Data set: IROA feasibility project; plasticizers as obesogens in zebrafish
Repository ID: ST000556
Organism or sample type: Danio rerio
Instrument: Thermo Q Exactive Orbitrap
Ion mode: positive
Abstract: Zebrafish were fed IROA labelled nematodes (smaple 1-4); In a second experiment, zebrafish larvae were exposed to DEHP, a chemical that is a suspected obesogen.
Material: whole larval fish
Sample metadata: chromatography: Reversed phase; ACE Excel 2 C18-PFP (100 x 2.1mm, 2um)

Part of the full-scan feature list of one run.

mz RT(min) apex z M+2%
126.972 0.08 1.3e5 - -
169.998 0.08 1.1e5 - -
134.045 0.08 1.0e5 - -
226.974 0.08 7.6e4 - -
125.530 0.08 6.3e4 - -
115.050 0.09 8.5e4 - -
162.002 0.09 4.2e4 - -
143.040 0.10 1.8e5 - -
93.021 0.11 8.4e4 - -
101.034 0.12 8.6e4 - -
172.977 0.12 8.0e4 - -
84.045 0.12 4.7e4 - -
79.006 0.13 5.9e4 - -
86.035 0.13 5.9e4 - -
190.003 0.14 5.4e4 - -
176.972 0.14 3.6e5 - -
94.005 0.15 2.6e5 - -
113.034 0.16 6.4e4 - -
186.956 0.17 1.6e5 - -
161.969 0.17 1.1e5 - -
114.971 0.17 6.2e4 - -
96.002 0.17 8.5e4 - -
101.059 0.17 6.4e4 - -
77.999 0.17 5.3e4 - -
148.039 0.18 6.7e4 - -
87.044 0.18 6.2e4 - -
76.039 0.19 6.2e4 - -
163.965 0.19 4.6e4 - -
99.055 0.19 1.4e5 - -
74.060 0.20 3.4e5 - -
102.055 0.20 8.5e4 - -
115.075 0.20 6.8e4 - -
88.039 0.20 1.1e5 1 -
118.050 0.22 5.1e4 - -
200.996 0.22 8.8e4 - -
152.947 0.22 5.4e4 - -
119.081 0.23 1.7e5 - -
120.077 0.27 7.9e4 - -
100.039 0.29 1.2e5 - -
127.967 0.31 7.4e4 - -
104.034 0.31 4.7e4 - -
129.963 0.31 4.2e4 - -
116.053 0.31 2.2e5 - -
177.980 0.31 6.1e4 - -
157.973 0.43 9.3e4 - -
193.989 0.43 6.7e4 - -
83.022 0.52 2.6e5 - -
160.973 0.52 4.5e4 - -
167.977 0.53 6.9e4 - -
140.982 0.55 4.8e4 - -
98.984 0.55 2.1e5 - -
166.029 0.55 7.3e4 - -
121.072 0.55 4.4e4 - -
125.002 0.56 3.3e5 - -
97.008 0.56 2.9e5 - -
198.001 0.56 1.6e5 - -
161.049 0.56 1.5e5 - -
152.997 0.56 1.1e5 - -
138.034 0.56 1.0e5 - -
174.984 0.56 1.0e5 - -
172.018 0.56 9.6e4 - -
106.008 0.56 8.0e4 - -
201.992 0.56 6.4e4 - -
116.966 0.56 6.1e4 - -
134.003 0.56 5.9e4 - -
171.034 0.56 5.6e4 - -
124.019 0.56 5.2e4 - -
119.040 0.56 4.6e4 - -
134.986 0.56 2.1e5 - -
199.029 0.56 8.3e4 - -
116.976 0.56 6.8e4 - -
184.969 0.57 9.6e4 - -
88.981 0.57 5.7e4 - -
179.990 0.57 1.1e5 - -
215.993 0.58 2.3e5 1 102
74.032 0.58 1.1e5 - -
231.970 0.58 1.1e5 - -
224.956 0.58 7.9e4 - -
106.037 0.58 4.7e4 - -
159.017 0.58 4.4e4 - -
116.002 0.58 4.3e4 - -
170.961 0.58 4.2e4 - -
144.992 0.58 3.0e5 - -
142.989 0.58 2.5e5 - -
172.008 0.58 2.0e5 - -
84.011 0.58 1.9e5 - -
114.004 0.58 1.7e5 - -
177.957 0.58 1.5e5 - -
187.986 0.58 1.5e5 - -
207.985 0.58 1.5e5 - -
155.030 0.58 1.5e5 - -
170.040 0.58 1.3e5 - -
173.030 0.58 1.1e5 - -
88.953 0.58 1.1e5 - -
219.984 0.58 1.0e5 - -
141.006 0.58 9.9e4 - -
187.056 0.58 9.4e4 - -
100.529 0.58 8.7e4 - -
136.509 0.58 7.4e4 - -
203.034 0.58 7.0e4 - -
94.530 0.58 6.9e4 - -
279.910 0.58 6.5e4 - -
123.023 0.58 6.0e4 - -
140.526 0.58 5.5e4 - -
104.523 0.58 5.5e4 - -
275.987 0.58 4.5e4 - -
116.985 0.58 4.2e4 - -
84.038 0.58 3.3e5 - -
82.022 0.58 2.9e5 - -
94.546 0.58 2.3e5 - -
169.975 0.58 2.1e5 - -
195.025 0.58 2.1e5 - -
120.981 0.58 2.0e5 - -
92.541 0.58 2.0e5 - -
243.000 0.58 2.0e5 - -
74.531 0.58 1.7e5 - -
243.996 0.58 1.7e5 - -
147.024 0.58 1.7e5 - -
89.545 0.58 1.6e5 - -
234.961 0.58 1.5e5 - -
124.024 0.58 1.4e5 - -
211.002 0.58 1.3e5 - -
200.973 0.58 1.3e5 1 21
146.508 0.58 1.2e5 - -
134.992 0.58 9.4e4 - -
220.981 0.58 8.8e4 - -
93.024 0.58 8.6e4 - -
171.006 0.58 8.5e4 - -
114.497 0.58 8.0e4 - -
131.481 0.58 7.9e4 - -
260.010 0.58 7.7e4 - -
224.989 0.58 7.7e4 - -
163.045 0.58 7.5e4 - -
201.928 0.58 7.0e4 - -
117.997 0.58 5.6e4 - -
71.011 0.58 5.1e4 - -
261.005 0.58 5.1e4 - -
130.997 0.58 4.9e4 - -
262.006 0.58 4.6e4 - -
257.976 0.59 3.5e5 - -
218.983 0.59 3.3e5 - -
123.040 0.59 3.2e5 1 19
95.044 0.59 2.8e5 - -
97.534 0.59 2.7e5 - -
185.023 0.59 2.6e5 - -
71.029 0.59 2.5e5 - -
169.960 0.59 2.5e5 - -
223.989 0.59 2.2e5 - -
99.003 0.59 2.2e5 - -
232.928 0.59 2.1e5 - -
198.940 0.59 2.1e5 1 -
74.032 0.59 1.9e5 - -
92.043 0.59 1.7e5 - -
255.944 0.59 1.7e5 - -
97.991 0.59 1.7e5 - -
171.959 0.59 1.6e5 - -
139.527 0.59 1.5e5 - -
118.035 0.59 1.4e5 - -
165.050 0.59 1.2e5 - -
154.497 0.59 1.2e5 - -
70.979 0.59 1.2e5 - -
210.950 0.59 1.0e5 - -
94.521 0.59 1.0e5 - -
195.926 0.59 9.8e4 - -
196.927 0.59 9.7e4 - -
123.013 0.59 9.2e4 - -
140.961 0.59 9.0e4 - -
265.014 0.59 8.8e4 1 -
79.516 0.59 8.8e4 - -
263.932 0.59 8.8e4 - -
80.016 0.59 8.6e4 - -
208.954 0.59 8.4e4 - -
106.539 0.59 8.2e4 - -
98.471 0.59 8.1e4 - -
273.953 0.59 7.9e4 - -
126.983 0.59 7.5e4 - -
137.007 0.59 7.5e4 - -
115.495 0.59 7.0e4 - -
107.960 0.59 6.9e4 - -
128.520 0.59 6.8e4 - -
170.029 0.59 6.6e4 - -
124.988 0.59 6.5e4 - -
118.484 0.59 6.3e4 - -
259.974 0.59 6.1e4 - -
186.018 0.59 5.9e4 - -
181.987 0.59 5.3e4 - -
244.998 0.59 5.0e4 - -
108.987 0.59 5.0e4 - -
164.040 0.59 4.7e4 - -
104.008 0.59 3.3e5 - -
111.039 0.59 2.5e5 - -
114.987 0.59 2.3e5 1 -
88.990 0.59 2.3e5 - -
97.029 0.59 2.2e5 - -
88.525 0.59 2.2e5 - -
199.927 0.59 2.2e5 - -
233.966 0.59 2.1e5 - -
142.035 0.59 2.0e5 - -
70.514 0.59 1.9e5 - -
197.926 0.59 1.8e5 - -
